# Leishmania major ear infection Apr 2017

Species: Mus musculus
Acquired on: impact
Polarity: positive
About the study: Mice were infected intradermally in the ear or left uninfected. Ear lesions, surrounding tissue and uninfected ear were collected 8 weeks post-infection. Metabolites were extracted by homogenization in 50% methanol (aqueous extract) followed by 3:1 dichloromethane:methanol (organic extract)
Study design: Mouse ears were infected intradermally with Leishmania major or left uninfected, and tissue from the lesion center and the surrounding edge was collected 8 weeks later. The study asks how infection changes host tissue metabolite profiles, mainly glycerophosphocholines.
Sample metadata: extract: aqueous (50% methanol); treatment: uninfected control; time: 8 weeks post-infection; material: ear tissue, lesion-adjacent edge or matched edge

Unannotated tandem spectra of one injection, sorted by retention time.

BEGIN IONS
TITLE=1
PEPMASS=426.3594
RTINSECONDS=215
79.0614 37
81.0758 42
84.0883 78
85.0357 999
86.0387 54
86.1012 116
93.0774 34
95.0939 58
104.1131 99
129.0862 49
133.0001 39
144.1058 54
154.9476 31
184.0778 66
190.9680 59
198.9715 39
263.0809 32
426.3595 177
END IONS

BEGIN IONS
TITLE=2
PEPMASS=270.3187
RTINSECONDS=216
79.0601 51
83.0566 23
85.1081 47
98.9836 22
104.1160 39
107.0563 23
107.9524 28
110.1101 25
115.9802 27
118.9250 136
119.9335 25
120.9968 24
133.0689 78
134.0663 25
136.9370 173
144.9995 27
152.9576 23
154.9456 248
155.9594 28
172.9576 193
174.9919 28
190.9669 147
208.9767 29
216.9566 25
225.0480 31
228.9838 44
229.9860 51
270.3186 999
END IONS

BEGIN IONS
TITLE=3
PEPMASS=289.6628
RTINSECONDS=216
81.0761 171
86.1045 952
98.9897 427
104.1134 359
120.0901 158
125.0042 615
131.0086 401
135.0029 179
136.9370 521
143.0048 401
148.9951 141
149.0149 196
154.9473 491
159.0024 145
164.9423 158
172.9573 888
180.9627 235
184.0782 999
186.0221 149
190.9658 598
196.9277 243
198.9736 559
199.9385 213
210.9328 299
215.0958 222
216.9834 201
230.9175 188
240.1042 213
END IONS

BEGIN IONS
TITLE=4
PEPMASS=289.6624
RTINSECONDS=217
79.0604 358
86.1043 407
102.0992 142
104.1144 646
109.0093 147
114.0024 142
118.9260 157
121.0511 181
122.1020 166
125.0057 529
136.9350 323
154.1317 206
156.9904 186
172.9564 509
174.0401 157
175.0197 162
184.0760 999
189.0082 147
190.9650 353
192.9208 147
198.9637 338
207.9441 166
216.9836 181
217.9861 225
226.0059 157
246.9895 176
254.0957 157
276.8396 181
END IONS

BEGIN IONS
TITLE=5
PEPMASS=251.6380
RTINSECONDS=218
84.0530 93
91.0609 166
105.0833 130
118.9128 123
118.9271 283
118.9922 117
120.9229 103
133.9989 93
134.9971 100
136.9361 822
137.0688 97
148.0036 97
154.9475 962
157.0496 83
159.0394 90
172.9587 999
175.9967 100
190.9663 982
193.9733 97
195.0714 97
200.9919 150
205.9564 87
211.9520 87
220.0855 100
225.0175 107
229.9873 230
234.2006 113
235.1262 107
END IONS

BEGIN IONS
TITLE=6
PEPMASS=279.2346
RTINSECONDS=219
79.0627 425
81.0762 359
86.1041 270
93.0776 236
95.0548 191
95.0920 186
104.1108 247
105.0761 127
109.1066 125
112.9951 130
118.9251 445
121.0699 114
121.1044 114
125.0009 155
131.0897 155
136.9375 831
145.1069 163
154.9211 125
154.9457 928
172.9565 727
184.0749 165
190.9660 999
208.9831 160
210.9259 175
210.9621 183
216.9795 155
228.9801 153
240.1026 127
END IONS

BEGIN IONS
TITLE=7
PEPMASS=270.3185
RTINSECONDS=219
79.0624 83
80.9686 81
85.1076 140
86.1045 135
95.0913 151
103.0248 97
113.0414 70
115.0016 81
123.1218 86
125.0124 110
131.0746 75
135.0425 105
136.9353 310
149.1372 145
153.9373 97
154.9476 740
162.9470 78
172.9554 519
181.1120 73
182.9836 73
190.9660 757
192.9606 75
205.9215 100
208.9755 86
210.9882 89
252.1482 108
261.1336 73
270.3174 999
END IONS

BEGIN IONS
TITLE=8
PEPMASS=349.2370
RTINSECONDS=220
79.0605 126
80.0662 87
95.0554 84
109.0707 87
112.9978 97
120.9433 110
124.9575 91
131.0538 94
133.9939 84
136.0592 87
136.9369 171
141.0720 97
154.9449 103
156.0101 97
158.0465 129
181.0291 87
190.9648 84
191.0053 113
196.0219 94
199.0004 84
207.0952 113
228.9787 94
233.0854 97
255.0724 100
306.8449 103
331.2253 97
347.2222 149
349.2382 999
END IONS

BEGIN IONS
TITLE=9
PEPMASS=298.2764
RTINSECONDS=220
79.0607 460
80.0645 91
81.0773 601
82.0790 116
83.0918 277
91.0592 279
93.0778 161
95.0544 70
95.0929 999
97.1078 194
105.0474 68
105.0765 133
109.1082 188
121.1074 110
125.0054 136
125.1027 86
133.1056 76
135.1230 103
136.9359 290
154.9469 257
172.9581 246
180.9600 80
182.1640 76
187.1378 103
190.9670 382
228.9800 76
278.2166 70
280.2667 83
END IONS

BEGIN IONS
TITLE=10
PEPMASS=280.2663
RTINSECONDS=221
79.0617 360
81.0779 426
82.0807 113
83.0927 145
91.0604 257
95.0922 644
97.1107 147
98.9839 100
104.1126 348
105.0759 95
107.0941 127
109.1070 179
118.9277 184
123.1225 145
131.0061 115
133.1037 120
136.9369 916
139.0351 135
154.9466 666
158.9863 103
172.9569 999
175.9216 98
184.0776 169
190.9693 948
210.9244 157
228.9810 201
230.9924 110
280.2664 125
END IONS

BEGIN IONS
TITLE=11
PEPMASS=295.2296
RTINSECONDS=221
79.0623 667
81.0411 398
81.0766 999
83.0942 234
91.0605 199
93.0775 730
94.0812 187
95.0914 226
96.0978 137
97.1104 176
105.0513 168
105.0738 168
106.0807 176
107.0922 250
109.1047 133
118.9293 242
125.0117 180
145.0579 144
151.0064 195
165.1330 172
167.0070 140
179.1514 183
184.0783 164
190.9648 211
205.9169 203
216.9801 242
217.1614 140
277.2144 176
END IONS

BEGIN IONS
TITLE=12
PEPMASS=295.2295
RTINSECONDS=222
77.0464 110
79.0625 491
80.0696 128
81.0405 388
81.0774 999
83.0548 210
86.1020 128
93.0768 238
94.0851 110
95.0913 629
97.0751 114
104.1126 188
105.0763 334
109.0734 185
118.9252 313
119.0881 128
127.1183 124
131.0905 210
140.1245 121
147.1322 110
151.1182 149
154.9460 260
172.9557 124
184.0772 416
207.1375 114
214.9493 128
235.0887 121
274.1643 124
END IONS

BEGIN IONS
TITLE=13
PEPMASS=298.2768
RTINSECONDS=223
79.0608 345
81.0766 999
83.0538 120
83.0901 229
85.0735 103
91.0618 153
95.0570 96
95.0935 740
96.0964 100
98.9833 96
100.0806 143
105.0701 133
107.0928 269
109.1063 282
119.0917 110
121.1089 129
127.1171 116
128.9951 103
136.9387 378
147.1287 103
154.9514 322
172.9555 398
189.1643 100
190.9688 435
239.9405 110
263.2390 169
279.2301 139
281.2544 256
END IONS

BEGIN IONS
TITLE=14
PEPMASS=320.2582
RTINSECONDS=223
104.1124 336
105.0769 152
117.0675 258
123.0146 115
136.9354 239
143.0910 138
147.0855 120
149.0158 244
151.1194 110
154.9464 285
166.0280 120
167.0742 124
167.9561 129
172.9545 244
184.0731 295
190.9652 493
198.9706 207
203.0013 134
203.0720 124
207.9145 124
215.9957 147
223.0602 138
246.9243 115
246.9916 120
258.0510 120
259.0820 120
272.8901 129
320.2565 999
END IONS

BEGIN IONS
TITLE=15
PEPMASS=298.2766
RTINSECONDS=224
79.0628 294
81.0768 999
83.0942 264
91.0620 151
93.0721 180
95.0558 198
95.0918 650
96.0959 114
104.1141 169
105.0512 154
107.0937 121
109.0736 110
109.1101 202
112.9830 118
121.1059 195
124.0847 114
136.9363 514
147.1165 110
154.9474 599
158.0663 121
172.9586 261
183.1403 169
190.9675 569
216.9772 287
228.9593 118
228.9835 173
230.8965 165
269.9557 114
END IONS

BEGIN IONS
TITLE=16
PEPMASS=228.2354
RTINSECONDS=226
79.0626 25
81.0762 12
84.9665 15
86.0683 11
88.0832 133
95.0920 15
97.0733 10
98.1135 9
100.0844 16
102.0982 73
104.9583 9
109.0710 10
116.1126 29
117.1116 9
117.9818 10
118.9751 28
126.9776 13
141.1544 12
144.1460 20
158.1676 13
176.0622 16
179.9137 9
181.1325 10
200.1988 12
200.9486 23
204.9711 10
217.0807 9
228.2357 999
END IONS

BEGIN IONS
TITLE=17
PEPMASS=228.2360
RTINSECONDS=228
79.0614 63
81.0755 72
83.0959 51
88.0831 328
89.0844 31
90.9550 46
93.0785 30
95.0935 46
96.9897 26
102.0965 177
106.9684 31
108.0397 29
115.9746 29
116.9721 27
116.9939 37
118.9733 114
119.9785 40
126.9677 28
131.9790 30
140.9966 32
179.9538 36
193.0587 28
193.0995 40
199.2288 29
203.0646 35
213.0729 33
226.1247 35
228.2355 999
END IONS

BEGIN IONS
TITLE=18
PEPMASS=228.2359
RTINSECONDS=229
81.0767 73
83.0933 34
84.9696 30
88.0827 140
89.0849 30
93.0803 42
95.0923 34
97.0742 40
102.0990 101
103.1000 31
116.0128 34
117.0716 34
118.9737 81
119.0900 35
129.9749 39
131.0936 34
131.9818 36
133.0739 40
134.1362 25
149.0328 29
149.0941 38
161.0231 59
166.1172 46
167.0981 49
175.9050 26
186.1921 25
189.1074 29
228.2352 999
END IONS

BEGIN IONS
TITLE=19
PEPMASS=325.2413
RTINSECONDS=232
74.9461 134
79.0620 140
80.0641 216
81.0799 269
83.0917 415
91.0622 567
93.0757 315
106.0535 146
117.0768 134
117.9823 257
133.9833 234
154.9422 140
186.2287 444
190.9683 421
205.0460 146
228.2324 222
238.8809 228
242.0591 234
265.2253 193
270.9191 181
275.2123 269
278.9091 140
279.2698 315
287.3044 152
287.9092 146
293.2133 999
294.2166 216
323.2873 181
END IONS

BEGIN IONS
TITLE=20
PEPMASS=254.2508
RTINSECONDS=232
74.9454 192
77.0477 68
79.0634 270
81.0764 336
83.0926 999
85.0719 96
86.0675 255
86.1044 227
93.0774 290
94.0810 88
95.0926 156
97.0732 166
99.0875 73
107.0894 78
108.0933 81
119.0623 68
121.0980 68
124.1253 68
135.9691 91
149.1378 146
163.1522 78
166.8455 73
190.9666 81
198.9230 83
200.9491 83
213.0710 86
237.2302 187
254.2520 449
END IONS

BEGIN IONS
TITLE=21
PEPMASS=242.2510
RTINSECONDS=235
74.9824 51
79.0615 53
81.0774 64
88.0820 285
93.0747 69
100.9441 77
102.0973 96
105.0464 85
111.0902 93
119.0958 75
124.0076 67
129.0418 69
133.0187 96
135.9822 75
138.9822 88
142.0264 51
152.8165 93
168.9612 72
170.9638 51
171.0406 93
178.0034 61
205.1339 72
208.9369 51
216.9449 72
218.8663 61
219.0583 61
229.0268 69
242.2512 999
END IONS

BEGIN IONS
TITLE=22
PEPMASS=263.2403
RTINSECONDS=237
77.0162 89
77.0479 89
79.0576 89
81.0570 74
81.0780 999
82.0849 115
91.0641 123
93.0761 178
94.0791 82
95.0581 89
95.0917 390
105.0473 111
107.0514 126
107.0723 85
108.0746 89
109.1054 241
110.1096 82
116.9759 104
117.0773 137
121.1099 119
133.0133 200
147.0507 85
161.0151 104
163.1575 67
174.9844 100
232.9628 115
242.1027 126
245.2391 85
END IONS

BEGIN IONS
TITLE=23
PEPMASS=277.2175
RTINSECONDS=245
77.0472 83
79.0611 438
81.0765 999
83.0929 307
84.0872 92
86.0670 182
91.0603 411
93.0793 185
95.0894 725
97.0720 95
105.0765 203
107.0900 89
109.1094 179
114.0955 212
121.1068 185
133.1052 209
133.9972 128
135.1205 75
137.1029 72
137.1441 110
147.1229 170
165.1550 81
177.9923 83
189.1664 89
210.0923 104
224.1565 89
261.2269 81
263.2377 116
END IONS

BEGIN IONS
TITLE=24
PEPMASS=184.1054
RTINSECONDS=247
79.0547 87
80.0677 70
81.0738 87
90.9546 60
91.0604 77
93.9612 67
95.0548 90
95.9561 67
97.9740 84
105.0523 131
105.0794 101
115.0438 74
115.0611 77
116.9575 84
116.9785 999
117.9866 285
118.9987 67
126.9759 84
128.9797 107
129.0743 40
133.9667 50
135.0137 90
135.9997 87
144.0044 80
153.9938 57
175.9858 80
END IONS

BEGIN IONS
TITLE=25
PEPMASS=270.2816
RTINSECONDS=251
79.0643 137
81.0758 81
83.0949 111
84.9688 81
88.0843 226
103.1050 122
116.9754 63
118.0005 70
123.1245 166
128.0076 74
130.1217 107
134.1028 96
137.0516 104
166.9916 85
175.1173 70
189.9987 78
196.9710 44
228.2331 118
242.2459 104
251.2416 96
270.2827 999
END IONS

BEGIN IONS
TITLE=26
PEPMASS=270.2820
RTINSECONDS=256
88.0855 110
95.0640 93
97.1106 106
105.0739 106
108.0995 88
121.0402 71
121.0815 71
129.9978 110
130.0757 141
136.9337 137
137.0494 124
137.9655 97
149.0756 110
153.0131 93
158.0233 159
160.1291 62
175.9677 110
181.0796 110
185.1360 97
228.2337 93
230.1426 49
230.9408 128
237.9598 62
242.9050 71
248.9198 57
270.2821 999
END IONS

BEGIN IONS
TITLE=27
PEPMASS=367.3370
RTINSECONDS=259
79.0600 131
81.0782 603
83.0908 113
91.0595 572
93.0759 399
95.0917 999
105.0527 124
105.0754 452
117.0740 424
119.0915 141
123.1216 176
129.8453 138
131.0896 410
134.1101 106
143.0891 290
145.1068 297
147.1209 173
149.1382 113
157.1095 169
159.1224 417
171.0210 205
185.1321 124
207.2120 138
213.1595 124
338.2379 194
339.2184 208
339.2537 141
367.3335 537
END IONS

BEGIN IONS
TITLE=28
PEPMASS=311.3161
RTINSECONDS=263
79.0611 704
81.0775 934
83.0932 999
86.0670 590
93.0773 827
95.0918 270
96.0837 213
105.0504 442
106.0790 197
107.0917 213
109.1121 377
111.0876 229
116.1052 237
116.9834 303
121.1060 410
123.1238 418
125.0962 254
173.8969 336
177.1651 319
184.1744 237
184.2152 270
184.9215 237
191.1100 188
212.2077 221
240.0803 270
275.2785 803
293.2925 524
311.3173 385
END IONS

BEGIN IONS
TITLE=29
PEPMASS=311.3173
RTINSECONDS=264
79.0644 457
81.0764 797
83.0955 925
84.0986 351
86.0679 532
86.1037 956
91.0614 393
93.0781 542
94.0798 276
95.0918 266
97.0693 500
97.1071 287
100.1163 276
107.0915 276
109.1063 319
121.1063 936
131.0418 266
138.1314 266
149.1348 276
156.0230 414
156.0764 287
172.9571 351
240.2320 372
256.2713 351
270.2830 308
275.2752 999
293.2864 946
309.3850 298
END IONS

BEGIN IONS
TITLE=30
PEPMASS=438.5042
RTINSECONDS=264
85.1072 32
95.0954 34
98.9890 33
104.9736 51
113.0046 115
116.9968 29
119.0743 33
129.0821 49
132.9837 27
133.0622 25
143.0040 25
147.0903 27
154.9445 32
155.0164 41
156.9906 32
174.1307 30
184.0763 25
193.0276 27
215.2702 36
216.9416 31
228.9377 26
233.0022 31
285.8928 30
321.1714 26
340.8713 28
413.1205 29
422.3216 34
438.5053 999
END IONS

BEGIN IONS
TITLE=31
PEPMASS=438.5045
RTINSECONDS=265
81.0768 109
83.0914 64
89.0635 52
95.0914 82
100.0825 50
104.1093 62
113.0072 58
116.0916 64
118.9700 50
125.0029 109
131.0139 62
140.0200 58
161.1286 52
166.0220 54
169.0283 94
171.0817 56
184.0790 54
189.0099 66
197.0114 64
223.0429 46
270.0050 58
292.1319 48
301.1804 54
302.1705 62
354.1540 50
364.1879 56
388.6634 52
438.5046 999
END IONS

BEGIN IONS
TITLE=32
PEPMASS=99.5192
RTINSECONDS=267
88.0115 460
88.1064 114
88.9016 31
97.0161 999
98.0162 97
END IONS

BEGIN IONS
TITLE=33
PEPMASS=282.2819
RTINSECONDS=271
81.0770 999
83.0575 396
83.0821 182
83.0941 508
85.1111 198
86.0627 223
86.1105 178
88.0799 149
91.0632 198
93.0739 355
95.0929 376
97.1074 636
100.0797 343
105.0505 202
105.0736 256
109.1073 235
111.0874 169
119.0936 165
121.1090 173
136.1233 178
149.1368 186
172.9644 198
190.9642 227
240.2702 149
242.1067 145
243.8892 145
265.2599 235
282.2819 660
END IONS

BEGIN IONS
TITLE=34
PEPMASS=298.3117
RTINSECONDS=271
82.0787 66
85.1092 101
92.9562 85
106.0515 108
110.9657 143
118.1162 46
146.0775 124
168.1844 62
169.0435 128
190.1628 66
248.9387 105
256.2161 128
256.2617 360
257.2699 89
298.3149 999
END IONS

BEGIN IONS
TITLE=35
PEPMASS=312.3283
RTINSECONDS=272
75.0138 52
79.0582 76
81.0444 54
83.0956 57
86.1019 54
88.0828 149
90.0515 73
93.0740 81
102.0964 52
118.9720 49
128.9957 68
129.1072 87
133.1102 71
136.1246 128
143.1277 33
156.0855 76
158.0135 79
198.0629 71
208.1880 81
227.2269 90
230.9368 35
237.2204 79
249.9471 49
285.9579 87
293.2742 57
310.3085 176
312.3303 999
END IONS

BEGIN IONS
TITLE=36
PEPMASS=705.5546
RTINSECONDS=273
86.1034 194
104.1139 31
125.0056 248
184.0776 999
185.0803 59
END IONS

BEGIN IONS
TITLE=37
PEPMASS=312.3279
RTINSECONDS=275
81.0771 42
85.1083 63
89.0867 82
97.0747 82
97.1085 75
100.0781 38
111.1203 63
116.1193 71
136.9795 33
149.0780 52
169.0895 54
190.9640 61
228.1139 38
229.9527 40
270.2760 54
283.3029 63
310.3116 146
312.3273 999
END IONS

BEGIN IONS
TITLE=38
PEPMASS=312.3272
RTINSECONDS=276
88.0792 258
94.0821 118
128.1483 90
156.0170 86
156.0760 90
173.9208 90
177.1673 127
205.9158 104
213.1740 77
256.2602 81
271.1549 90
294.9656 104
312.3283 999
END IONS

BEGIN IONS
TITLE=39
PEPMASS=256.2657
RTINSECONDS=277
82.0343 55
88.0817 112
89.0886 74
99.9535 43
102.1044 88
122.0432 45
155.9377 28
160.1148 52
181.0972 76
214.0980 50
253.9493 55
256.2661 999
END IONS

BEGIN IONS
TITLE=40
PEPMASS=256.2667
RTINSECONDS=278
85.0720 43
88.0820 114
95.0647 81
102.0912 42
102.1010 36
172.1696 43
201.2062 51
211.0525 36
230.9020 61
234.9615 40
237.1503 29
252.9558 36
256.2678 999
END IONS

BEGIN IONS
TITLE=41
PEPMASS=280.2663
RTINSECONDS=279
79.0608 200
81.0768 999
83.0915 815
84.0842 147
86.1039 160
88.0828 110
93.0783 294
95.0499 110
95.0920 558
96.0860 90
97.0725 214
97.1073 150
105.0508 207
109.1048 311
114.1004 164
121.1096 317
123.1213 144
125.0992 157
133.1000 137
149.0247 160
172.9592 94
175.1530 184
184.1766 94
207.8872 170
240.2746 104
247.2451 237
264.2339 117
265.2564 130
END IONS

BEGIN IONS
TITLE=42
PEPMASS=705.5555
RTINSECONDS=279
86.1026 231
104.1138 36
125.0055 184
184.0777 999
185.0800 69
250.2527 58
251.0475 31
327.0791 39
495.2684 56
551.3248 59
END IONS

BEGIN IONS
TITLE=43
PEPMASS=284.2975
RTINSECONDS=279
79.0654 96
81.0770 197
82.0840 54
83.0922 475
84.0898 187
85.1079 41
86.0695 70
91.0619 51
93.0763 129
95.0910 107
97.0707 60
97.1046 114
100.0814 45
106.0791 38
111.0856 44
115.1020 42
135.1081 35
136.1239 38
149.1387 39
162.0555 50
185.1711 44
210.1422 38
243.2516 37
259.1168 35
266.2873 107
267.2945 85
282.2899 37
284.2968 999
END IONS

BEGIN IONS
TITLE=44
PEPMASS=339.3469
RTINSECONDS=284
83.0576 256
83.0931 314
86.1015 209
88.0822 883
93.0760 627
95.0907 999
97.0714 290
100.0831 953
102.0969 290
107.0930 418
112.0458 395
121.1088 593
125.0919 279
129.1592 395
132.0731 221
142.1235 221
163.1502 383
216.0820 267
238.2417 383
240.2367 244
247.2482 267
266.2560 256
296.1512 337
296.3313 244
298.2870 256
298.3153 383
304.3025 500
321.3177 430
END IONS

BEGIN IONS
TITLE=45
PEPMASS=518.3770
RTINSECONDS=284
91.0631 65
119.0915 36
147.1212 141
173.0401 73
249.0334 45
249.0696 875
250.0753 139
305.1313 612
306.1346 82
361.1462 36
361.1952 999
362.1975 138
417.2559 324
418.2587 69
473.3207 220
474.3258 52
475.3367 39
END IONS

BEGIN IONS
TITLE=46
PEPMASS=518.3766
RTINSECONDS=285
91.0628 68
147.1219 118
173.0413 196
249.0699 999
250.0749 151
305.1322 466
306.1345 81
361.1948 753
362.1960 86
417.2563 277
418.2608 49
473.3192 205
474.3239 61
END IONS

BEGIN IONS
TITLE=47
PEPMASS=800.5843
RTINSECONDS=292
86.1034 216
125.0063 185
184.0778 999
185.0803 74
END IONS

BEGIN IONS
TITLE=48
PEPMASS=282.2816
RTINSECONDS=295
79.0621 105
81.0764 217
83.0921 842
84.0936 135
86.0664 112
93.0747 303
95.0936 251
97.0705 240
97.1016 131
100.0790 90
107.0940 131
109.1098 101
114.0980 120
115.0995 105
121.1043 105
125.0995 109
128.1103 198
142.1267 180
152.0630 116
153.1353 127
163.1621 105
180.0635 105
205.1956 105
211.9234 90
228.9466 123
240.2853 142
247.2423 116
282.2818 999
END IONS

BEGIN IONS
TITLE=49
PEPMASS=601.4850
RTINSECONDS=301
164.9913 96
179.0074 156
180.9838 185
182.9989 180
194.9991 308
196.9777 205
197.0159 999
198.0138 258
198.9958 553
199.9906 163
210.9908 146
213.0097 780
214.0102 149
214.9908 549
215.0256 100
216.9876 124
217.0072 115
218.0048 135
229.0054 497
230.0082 110
230.9981 116
231.0213 269
233.0004 377
234.0025 156
247.0159 412
248.9894 96
249.0131 118
601.4831 312
END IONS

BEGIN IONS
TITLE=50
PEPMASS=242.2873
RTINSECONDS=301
93.0489 72
107.0466 50
113.0209 343
115.0368 170
129.0513 263
145.0460 238
146.0565 87
148.0415 94
210.0491 87
223.1717 101
238.8793 79
242.2893 999
END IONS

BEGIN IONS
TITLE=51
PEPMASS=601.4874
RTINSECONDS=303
164.9909 152
179.0062 266
180.0080 69
180.9864 246
182.9993 104
194.9996 260
196.9755 127
197.0158 731
198.0150 163
198.9968 657
199.9936 128
201.0124 69
210.9921 108
213.0106 999
214.0102 117
214.9901 579
215.0238 114
217.0085 165
219.0059 67
229.0042 685
230.0011 165
231.0150 222
232.9992 556
247.0135 545
248.0104 96
249.0031 105
267.0829 124
601.4874 400
END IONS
